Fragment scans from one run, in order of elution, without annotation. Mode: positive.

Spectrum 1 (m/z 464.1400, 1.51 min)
357.1560 : 0.05
402.1723 : 0.06
404.0745 : 0.12
416.0674 : 0.05
420.2369 : 0.10
428.1649 : 0.07
429.3236 : 0.08
436.1431 : 0.05
445.4553 : 0.08
446.1751 : 1.00
447.0770 : 0.88
454.8894 : 0.15
455.8772 : 0.09
458.4269 : 0.10

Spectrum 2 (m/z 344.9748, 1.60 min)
159.1540 : 0.03
233.1677 : 0.15
285.1089 : 0.03
287.1688 : 0.03
288.2121 : 0.03
300.2684 : 0.02
301.2027 : 0.04
309.1647 : 0.03
313.2475 : 0.05
315.0995 : 0.04
326.2564 : 0.09
327.1031 : 1.00
328.1070 : 0.14
328.9135 : 0.14

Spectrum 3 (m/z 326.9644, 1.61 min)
95.0853 : 0.01
98.9837 : 0.52
118.1487 : 0.01
120.0466 : 0.01
133.0853 : 0.02
174.9913 : 0.11
210.8307 : 0.01
233.0360 : 0.03
250.9993 : 0.01
285.0067 : 0.03
297.0060 : 0.02
308.0611 : 0.02
311.9359 : 0.02
326.9615 : 1.00

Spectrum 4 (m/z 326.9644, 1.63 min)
133.1013 : 0.04
174.9719 : 0.10
177.1520 : 0.04
221.1306 : 0.04
250.9553 : 1.00
253.1802 : 0.04
265.3326 : 0.03
267.2879 : 0.08
271.0923 : 0.04
282.9528 : 0.03
297.0544 : 0.04
308.2765 : 0.10
309.1520 : 0.24
310.1360 : 0.03

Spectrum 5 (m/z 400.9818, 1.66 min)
201.2149 : 0.13
299.2641 : 0.19
300.1884 : 0.37
301.2107 : 0.23
311.2927 : 0.11
329.1428 : 0.12
341.1532 : 0.14
345.2341 : 0.13
357.3882 : 0.10
365.3187 : 0.18
383.2474 : 1.00
384.2069 : 0.27
385.9558 : 0.27
392.7824 : 0.09

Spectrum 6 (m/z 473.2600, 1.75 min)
207.0279 : 0.07
375.2885 : 0.08
413.1202 : 0.21
416.2908 : 0.15
417.3094 : 0.23
419.1827 : 0.06
429.2653 : 0.36
431.2192 : 0.21
437.3285 : 0.12
445.2213 : 0.09
455.1569 : 1.00
456.2402 : 0.38
457.2556 : 0.08
464.2832 : 0.27

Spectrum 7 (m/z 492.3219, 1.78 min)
254.0709 : 0.07
435.4904 : 0.07
436.2810 : 0.12
439.2145 : 0.14
448.1469 : 0.16
449.1811 : 0.09
457.1393 : 0.20
462.1841 : 0.16
474.1314 : 0.77
475.2190 : 1.00
476.0218 : 0.09
479.7459 : 0.11
483.1070 : 0.29
483.9681 : 0.27

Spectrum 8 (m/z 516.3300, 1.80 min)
419.3248 : 0.15
425.2713 : 0.14
454.5015 : 0.16
457.1986 : 0.25
460.3271 : 0.28
472.1752 : 0.20
481.2060 : 0.40
494.0577 : 0.16
498.2288 : 1.00
499.2091 : 0.93
500.3669 : 0.16
506.8736 : 0.46
507.9720 : 0.35
516.3281 : 0.36

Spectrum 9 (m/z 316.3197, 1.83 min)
106.0614 : 0.05
197.1278 : 0.06
218.0764 : 0.05
242.2059 : 0.07
271.1394 : 0.05
272.1180 : 0.20
275.8569 : 0.05
280.1527 : 0.09
285.9705 : 0.18
288.2764 : 0.06
298.1685 : 0.64
299.0674 : 0.64
299.9925 : 0.06
316.3221 : 1.00

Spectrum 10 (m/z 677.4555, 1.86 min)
492.3150 : 0.08
502.8081 : 0.10
507.5051 : 0.06
579.4660 : 0.10
590.6636 : 0.12
617.4106 : 0.43
631.4216 : 0.10
633.4045 : 0.15
641.3002 : 0.09
654.2305 : 0.07
659.2715 : 0.47
660.4147 : 1.00
668.5787 : 0.07
669.2751 : 0.19

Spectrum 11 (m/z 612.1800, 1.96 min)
149.0442 : 0.15
221.0834 : 0.30
223.0794 : 0.10
239.0932 : 0.13
281.0489 : 0.10
285.0094 : 0.33
286.0098 : 0.11
287.0058 : 0.20
299.0602 : 0.17
301.0602 : 0.12
355.0671 : 0.63
356.0672 : 0.42
357.0652 : 1.00
400.9823 : 0.11

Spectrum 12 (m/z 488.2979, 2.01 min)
355.2244 : 0.07
401.0086 : 0.10
415.1570 : 1.00
429.1968 : 0.13
442.0910 : 0.05
444.2772 : 0.13
445.3362 : 0.07
452.3150 : 0.06
453.2752 : 0.07
470.1660 : 0.31
471.1817 : 0.28
472.2011 : 0.06
479.0839 : 0.07
480.0742 : 0.09

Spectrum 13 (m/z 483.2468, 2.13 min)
199.1565 : 0.04
227.0937 : 0.12
295.1638 : 0.03
351.1756 : 0.05
385.2910 : 0.04
415.1840 : 1.00
415.9235 : 0.03
423.0042 : 0.03
437.2822 : 0.03
439.1700 : 0.09
447.1125 : 0.06
448.1999 : 0.04
465.1296 : 0.89
466.1561 : 0.31

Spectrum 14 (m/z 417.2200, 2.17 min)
109.9268 : 0.04
119.0848 : 1.00
120.0881 : 0.56
121.0914 : 0.13
167.9427 : 0.03
175.1283 : 0.03
211.1045 : 0.04
234.0844 : 0.04
270.9749 : 0.03
310.2430 : 0.04
329.3926 : 0.03
346.9727 : 0.10
362.9129 : 0.04
417.2164 : 0.10

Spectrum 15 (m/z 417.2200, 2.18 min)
119.0239 : 0.48
120.0214 : 0.36
121.0778 : 0.10
281.2174 : 0.06
297.1346 : 0.14
328.9789 : 0.08
357.2438 : 0.10
373.1752 : 0.15
381.1750 : 0.13
382.2181 : 0.06
399.1834 : 1.00
400.1898 : 0.31
401.0405 : 0.10
408.1680 : 0.11

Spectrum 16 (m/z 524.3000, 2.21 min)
184.1252 : 0.04
339.2489 : 0.32
464.3381 : 0.02
465.2511 : 0.02
467.2744 : 0.02
480.1757 : 0.05
481.2612 : 0.02
489.2192 : 0.02
501.6621 : 0.03
506.2250 : 1.00
507.1215 : 0.24
507.9461 : 0.03
515.2964 : 0.08
516.1730 : 0.03

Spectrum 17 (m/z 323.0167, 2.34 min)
98.9841 : 0.02
175.0012 : 0.01
251.0324 : 0.03
295.0220 : 0.04
296.0268 : 0.01
304.0220 : 0.08
305.0256 : 0.04
323.0162 : 1.00

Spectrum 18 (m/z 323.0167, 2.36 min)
211.1088 : 0.06
213.0319 : 0.09
249.2451 : 0.05
251.1264 : 0.06
261.1442 : 0.06
263.0784 : 0.13
267.1151 : 0.21
277.1055 : 0.11
281.0982 : 0.10
287.2163 : 0.15
288.0190 : 0.14
304.2807 : 0.18
305.2312 : 1.00
306.0863 : 0.32

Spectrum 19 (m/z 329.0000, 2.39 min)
174.9146 : 0.15
177.0320 : 0.06
215.1773 : 0.04
229.1646 : 0.08
237.1859 : 0.03
250.9805 : 0.40
252.9292 : 1.00
253.7450 : 0.03
255.1973 : 0.04
283.1887 : 0.04
310.2023 : 0.06
311.1856 : 0.65
312.1591 : 0.07
319.6705 : 0.04

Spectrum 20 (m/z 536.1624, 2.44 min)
149.0440 : 0.44
167.0545 : 0.14
221.0829 : 0.10
223.0620 : 0.08
225.0417 : 0.04
239.0930 : 0.05
281.0495 : 0.66
299.0600 : 1.00
326.9639 : 0.03
341.0150 : 0.08
344.9743 : 0.27
359.0262 : 0.15
415.0338 : 0.33
520.9156 : 0.09

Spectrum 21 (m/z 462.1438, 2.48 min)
390.2397 : 0.02
400.2347 : 0.02
415.7055 : 0.02
417.2237 : 0.03
418.1121 : 0.05
427.1940 : 0.02
429.1115 : 0.02
434.1786 : 0.02
441.3590 : 0.02
443.2756 : 0.03
444.1584 : 0.23
445.0729 : 1.00
453.3198 : 0.10
454.1414 : 0.04

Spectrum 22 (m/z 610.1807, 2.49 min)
91.0572 : 0.04
149.0439 : 0.13
167.0538 : 0.04
221.0829 : 0.27
239.0932 : 0.14
268.9767 : 0.03
281.0497 : 0.17
285.0079 : 0.36
299.0594 : 0.19
344.9741 : 0.06
355.0676 : 1.00
400.9824 : 0.10
415.0339 : 0.08
418.9917 : 0.08

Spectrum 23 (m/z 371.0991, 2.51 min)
91.0569 : 0.11
101.0598 : 0.03
111.0433 : 0.10
129.0538 : 0.09
133.0849 : 0.05
266.9966 : 0.07
268.2616 : 0.12
268.9758 : 0.06
281.0486 : 0.05
285.0080 : 1.00
288.1329 : 0.03
289.8542 : 0.03
355.0667 : 0.33
365.1013 : 0.03

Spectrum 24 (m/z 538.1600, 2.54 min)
149.0440 : 0.63
151.0408 : 0.18
167.0547 : 0.22
281.0497 : 0.49
283.0468 : 0.67
299.0602 : 0.83
300.0598 : 0.37
301.0569 : 1.00
346.9723 : 0.32
361.0237 : 0.23
417.0323 : 0.63
460.9488 : 0.22
521.9150 : 0.42
522.9138 : 0.31

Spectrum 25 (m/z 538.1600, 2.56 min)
281.0240 : 0.10
282.0370 : 0.06
282.9765 : 0.10
339.2104 : 0.02
353.3873 : 0.03
433.2886 : 0.04
494.1703 : 0.02
504.3292 : 0.02
505.0583 : 0.38
519.5832 : 0.10
520.3040 : 0.31
521.1171 : 1.00
521.9425 : 0.05
529.0433 : 0.04

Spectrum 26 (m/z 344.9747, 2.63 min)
233.0491 : 0.09
271.0741 : 0.02
283.0961 : 0.03
285.1780 : 0.03
288.3288 : 0.05
298.2574 : 0.03
300.8895 : 0.05
309.2369 : 0.05
313.2997 : 0.05
314.9863 : 0.04
326.1670 : 0.06
327.1267 : 1.00
328.1471 : 0.08
328.9301 : 0.12

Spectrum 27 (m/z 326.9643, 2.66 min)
95.0856 : 0.01
98.9838 : 0.41
120.0474 : 0.01
133.0854 : 0.02
153.0674 : 0.01
174.9913 : 0.10
229.0997 : 0.02
233.0351 : 0.04
251.0486 : 0.02
285.0075 : 0.03
308.0619 : 0.03
309.0698 : 0.02
311.9391 : 0.02
326.9614 : 1.00

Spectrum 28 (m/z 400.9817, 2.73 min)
201.0402 : 0.28
299.2042 : 0.11
300.1077 : 0.39
301.2254 : 0.22
329.0563 : 0.14
341.1654 : 0.14
355.2448 : 0.16
357.1496 : 0.25
358.9113 : 0.14
365.2684 : 0.16
382.4686 : 0.24
383.1613 : 1.00
384.1066 : 0.44
385.8928 : 0.52

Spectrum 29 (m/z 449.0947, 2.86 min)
320.9716 : 0.05
389.2900 : 0.07
393.1332 : 0.24
404.1316 : 0.05
405.2077 : 0.13
413.2031 : 0.06
414.2718 : 0.05
427.0629 : 0.09
430.3299 : 0.23
431.1926 : 0.72
432.0454 : 1.00
433.0217 : 0.50
439.3263 : 0.07
440.5090 : 0.15

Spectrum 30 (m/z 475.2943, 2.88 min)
363.1451 : 0.09
377.2382 : 0.02
378.9572 : 0.02
415.3929 : 0.03
416.1852 : 0.15
417.7314 : 0.01
419.2216 : 1.00
431.1252 : 0.03
432.0519 : 0.01
439.3154 : 0.02
457.1705 : 0.12
458.1697 : 0.11
459.1833 : 0.02
466.1350 : 0.05

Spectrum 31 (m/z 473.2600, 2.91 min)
375.2115 : 0.16
411.0613 : 0.15
413.1393 : 0.39
416.2210 : 0.20
417.2333 : 0.17
424.3529 : 0.08
429.2454 : 0.32
430.5194 : 0.23
431.2229 : 0.22
442.8499 : 0.12
451.6750 : 0.13
455.1911 : 1.00
456.1405 : 0.41
468.3156 : 0.09

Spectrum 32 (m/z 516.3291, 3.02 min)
102.1273 : 1.00
118.0936 : 0.04
156.8864 : 0.05
204.9661 : 0.05
234.7861 : 0.06
290.1960 : 0.05
315.3610 : 0.05
398.0546 : 0.06
413.4373 : 0.05
426.2195 : 0.05
465.2530 : 0.05
499.0876 : 0.06

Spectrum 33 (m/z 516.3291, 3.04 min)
417.2959 : 0.14
457.2177 : 0.13
459.3361 : 0.11
460.2922 : 0.10
472.3515 : 0.19
473.3723 : 0.15
481.1392 : 0.15
488.1853 : 0.10
494.2851 : 0.11
498.2639 : 0.69
499.2784 : 1.00
500.3737 : 0.12
507.0308 : 0.15
507.8843 : 0.20

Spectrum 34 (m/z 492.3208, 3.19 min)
432.1310 : 0.05
435.3690 : 0.05
436.2419 : 0.10
445.9105 : 0.09
449.3224 : 0.09
456.3270 : 0.05
457.2505 : 0.08
470.6606 : 0.05
474.2236 : 0.73
475.3380 : 1.00
477.2504 : 0.06
483.4660 : 0.35
484.3540 : 0.06
492.3226 : 0.26

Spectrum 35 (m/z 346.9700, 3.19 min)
108.0438 : 1.00
109.0467 : 0.04
136.0598 : 0.02
160.0483 : 0.02
186.9160 : 0.02
227.7616 : 0.03
239.0800 : 0.05
250.2381 : 0.02
254.0437 : 0.07
269.9770 : 0.07
271.9574 : 0.03
311.0416 : 0.05
318.1002 : 0.02
329.0499 : 0.33

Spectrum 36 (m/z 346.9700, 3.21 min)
108.0621 : 0.21
151.0430 : 0.05
217.2031 : 0.03
233.1039 : 0.03
239.0368 : 0.04
285.2397 : 0.03
301.3108 : 0.03
303.2285 : 0.06
305.0482 : 0.07
311.2292 : 0.15
329.1043 : 1.00
330.0456 : 0.06
331.0427 : 0.08
340.2589 : 0.03

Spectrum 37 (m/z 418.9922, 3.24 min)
127.0490 : 0.07
265.2150 : 0.14
275.1222 : 0.19
293.1335 : 0.10
333.7144 : 0.06
345.1263 : 0.04
359.1047 : 0.10
363.2086 : 1.00
373.1453 : 0.07
400.3668 : 0.11
401.1096 : 0.75
402.1434 : 0.19
403.0048 : 0.12
410.4399 : 0.08

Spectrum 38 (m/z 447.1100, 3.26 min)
140.9973 : 0.01
174.8693 : 0.06
289.1405 : 0.02
343.0402 : 0.03
401.3499 : 0.02
402.4530 : 0.01
403.2448 : 0.04
405.3111 : 0.01
411.0043 : 0.02
429.1702 : 0.17
430.0944 : 0.11
431.0605 : 1.00
438.0471 : 0.05
439.0034 : 0.02

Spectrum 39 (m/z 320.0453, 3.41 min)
208.9574 : 0.02
245.0457 : 0.02
249.0513 : 0.06
250.1655 : 0.02
260.1331 : 0.02
274.2781 : 0.03
284.2821 : 0.03
285.0311 : 0.14
291.9664 : 0.05
302.1207 : 0.43
302.9919 : 1.00
303.8393 : 0.02
310.8362 : 0.03
311.7415 : 0.02

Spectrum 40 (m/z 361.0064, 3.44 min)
203.1296 : 0.05
269.1887 : 0.04
298.2123 : 0.06
299.1451 : 0.08
301.0105 : 0.06
303.2401 : 0.07
315.1219 : 0.05
317.0779 : 0.05
326.0817 : 0.05
326.9127 : 0.75
343.0863 : 1.00
344.1327 : 0.16
344.9979 : 0.09
352.3345 : 0.10

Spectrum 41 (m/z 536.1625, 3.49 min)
149.0441 : 0.44
167.0546 : 0.15
221.0831 : 0.10
223.0625 : 0.09
225.0419 : 0.03
239.0937 : 0.05
281.0497 : 0.66
299.0602 : 1.00
326.9635 : 0.03
341.0161 : 0.08
344.9744 : 0.24
359.0266 : 0.14
415.0340 : 0.36
520.9146 : 0.08

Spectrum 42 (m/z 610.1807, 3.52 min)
91.0570 : 0.12
149.0439 : 0.30
167.0542 : 0.07
221.0830 : 0.45
225.0414 : 0.06
239.0934 : 0.26
268.9770 : 0.08
281.0495 : 0.24
285.0080 : 1.00
299.0600 : 0.44
344.9741 : 0.17
355.0675 : 0.77
400.9820 : 0.21
418.9928 : 0.15

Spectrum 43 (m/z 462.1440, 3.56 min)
320.9993 : 0.01
388.0989 : 0.02
389.9831 : 0.02
425.5024 : 0.02
427.1084 : 0.03
429.1264 : 0.02
440.1522 : 0.03
444.1848 : 0.17
445.1030 : 1.00
445.9189 : 0.04
453.0971 : 0.04
453.7128 : 0.02
455.5380 : 0.01
457.3829 : 0.03

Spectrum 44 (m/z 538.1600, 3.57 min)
149.0441 : 0.72
167.0544 : 0.18
281.0497 : 0.60
282.0498 : 0.25
283.0468 : 0.64
299.0601 : 0.86
300.0609 : 0.39
301.0573 : 1.00
346.9724 : 0.34
361.0236 : 0.20
417.0325 : 0.59
460.9477 : 0.24
521.9145 : 0.36
522.9127 : 0.21

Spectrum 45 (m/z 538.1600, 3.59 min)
280.9510 : 0.07
281.9617 : 0.04
282.9645 : 0.10
353.2469 : 0.01
505.0370 : 0.37
519.1636 : 0.02
520.1404 : 0.15
521.0860 : 1.00
521.9111 : 0.04
522.9207 : 0.01

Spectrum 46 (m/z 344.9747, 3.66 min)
233.1474 : 0.03
283.2617 : 0.02
285.2009 : 0.02
298.2210 : 0.01
299.3349 : 0.02
301.2014 : 0.02
309.1472 : 0.03
313.1350 : 0.02
315.0157 : 0.03
317.0560 : 0.02
326.1383 : 0.10
327.1076 : 1.00
328.1044 : 0.09
328.9677 : 0.24

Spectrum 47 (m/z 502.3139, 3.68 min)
220.9760 : 0.06
281.0496 : 0.20
361.2550 : 0.27
366.8900 : 0.05
415.1871 : 0.23
447.7645 : 0.05
458.1485 : 0.06
459.1670 : 0.07
466.2040 : 0.12
467.2177 : 0.06
484.2129 : 0.70
485.2560 : 1.00
493.2871 : 0.18
496.3873 : 0.06

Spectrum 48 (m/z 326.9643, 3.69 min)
98.9838 : 0.40
152.0616 : 0.01
153.0689 : 0.04
174.9914 : 0.03
229.1005 : 0.01
233.0349 : 0.07
251.0456 : 0.03
268.9768 : 0.03
285.0085 : 0.07
286.0096 : 0.02
308.0604 : 0.06
309.0629 : 0.01
311.9395 : 0.02
326.9618 : 1.00

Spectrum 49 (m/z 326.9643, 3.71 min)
133.1008 : 0.05
175.0345 : 0.10
250.9360 : 1.00
251.8091 : 0.02
267.1451 : 0.03
271.1793 : 0.03
281.1802 : 0.03
283.0795 : 0.02
297.0648 : 0.02
299.2353 : 0.02
308.1625 : 0.08
309.1312 : 0.26
310.0853 : 0.04
318.0571 : 0.03

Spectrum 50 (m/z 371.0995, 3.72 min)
91.0570 : 0.12
111.0435 : 0.09
128.9529 : 0.46
129.0542 : 0.08
149.0443 : 0.06
234.9172 : 0.07
266.9968 : 0.03
268.2605 : 0.06
268.9778 : 0.04
281.0496 : 0.05
285.0081 : 1.00
299.0600 : 0.05
355.0681 : 0.39
371.1005 : 0.05

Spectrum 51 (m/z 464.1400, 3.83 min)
327.8284 : 0.06
376.8247 : 0.05
378.7652 : 0.11
402.2132 : 0.06
405.9452 : 0.06
418.1491 : 0.08
420.3236 : 0.10
428.2323 : 0.05
434.1999 : 0.05
442.4174 : 0.06
446.0587 : 0.68
447.0505 : 1.00
455.1926 : 0.22
456.2658 : 0.11

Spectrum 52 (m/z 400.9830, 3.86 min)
128.8920 : 0.18
272.1640 : 0.58
299.1436 : 0.14
300.2209 : 0.26
313.2246 : 0.08
341.0562 : 0.44
371.1102 : 1.00
379.2302 : 0.11
382.3951 : 0.10
383.1292 : 0.54
384.2086 : 0.09
386.0634 : 0.09
392.0298 : 0.12
392.7157 : 0.09

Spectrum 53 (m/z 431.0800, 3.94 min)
158.9003 : 0.31
208.8824 : 0.08
210.9325 : 0.04
294.9347 : 0.05
311.2787 : 0.03
318.8900 : 0.58
319.9073 : 0.03
320.8639 : 1.00
321.8153 : 0.06
340.9914 : 0.05
342.0318 : 0.06
342.9752 : 0.39
413.0735 : 0.24
414.2182 : 0.16

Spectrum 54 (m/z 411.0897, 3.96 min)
133.1450 : 0.09
261.0576 : 0.07
274.8879 : 0.43
340.0366 : 0.08
350.9933 : 0.07
366.9846 : 0.21
369.1547 : 0.39
380.9019 : 0.16
383.2246 : 0.15
385.2639 : 0.09
393.3038 : 1.00
394.2190 : 0.32
402.4439 : 0.10
403.2562 : 0.07

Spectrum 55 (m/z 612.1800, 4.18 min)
149.0439 : 0.20
221.0831 : 0.31
223.0786 : 0.14
239.0934 : 0.19
281.0486 : 0.13
285.0083 : 0.31
286.0082 : 0.14
287.0052 : 0.27
299.0604 : 0.19
301.0562 : 0.17
355.0674 : 0.61
356.0683 : 0.38
357.0655 : 1.00
402.9799 : 0.13

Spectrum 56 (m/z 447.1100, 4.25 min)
174.8865 : 0.10
297.1360 : 0.02
306.9540 : 0.01
311.0170 : 0.01
342.9913 : 0.03
349.2201 : 0.01
417.1601 : 0.06
428.3216 : 0.02
429.2273 : 0.17
430.2337 : 0.15
431.0699 : 1.00
437.8262 : 0.03
438.6671 : 0.01
439.2791 : 0.01

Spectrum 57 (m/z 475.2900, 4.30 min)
339.0558 : 0.03
363.1688 : 0.10
415.2039 : 0.03
416.2128 : 0.09
417.9853 : 0.02
419.2061 : 1.00
439.2736 : 0.02
440.2526 : 0.02
445.1846 : 0.05
453.3650 : 0.05
455.6817 : 0.02
457.2599 : 0.17
458.2728 : 0.22
465.9776 : 0.03

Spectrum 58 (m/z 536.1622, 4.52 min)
149.0440 : 0.45
167.0545 : 0.14
221.0831 : 0.11
223.0622 : 0.09
225.0414 : 0.03
239.0938 : 0.05
281.0496 : 0.66
299.0600 : 1.00
326.9633 : 0.04
341.0156 : 0.08
344.9743 : 0.26
359.0263 : 0.15
415.0339 : 0.33
520.9142 : 0.03

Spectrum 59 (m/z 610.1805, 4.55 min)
91.0570 : 0.13
149.0441 : 0.30
167.0545 : 0.10
221.0828 : 0.44
225.0415 : 0.06
239.0934 : 0.24
268.9774 : 0.06
281.0493 : 0.27
285.0079 : 1.00
299.0599 : 0.38
344.9742 : 0.14
355.0677 : 0.80
400.9819 : 0.21
418.9937 : 0.13

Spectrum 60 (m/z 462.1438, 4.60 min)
313.2349 : 0.01
321.0172 : 0.01
345.2012 : 0.02
387.2892 : 0.01
402.1440 : 0.02
403.0514 : 0.04
409.2979 : 0.02
418.2238 : 0.01
427.1894 : 0.03
432.2308 : 0.03
444.1369 : 0.20
445.0779 : 1.00
453.5261 : 0.11
457.3463 : 0.03

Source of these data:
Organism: Homo sapiens
MS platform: LTQ Orbitrap Velos
Preparation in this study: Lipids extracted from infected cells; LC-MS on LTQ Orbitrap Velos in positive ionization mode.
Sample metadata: dose: MOI 5; treatment: mock infection; material: cells; strain: 2B4; method: lipidomics, positive ionization, LTQ Orbitrap Velos; time: 36 h post-infection
Title: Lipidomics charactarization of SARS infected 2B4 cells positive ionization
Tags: proteomics
Repository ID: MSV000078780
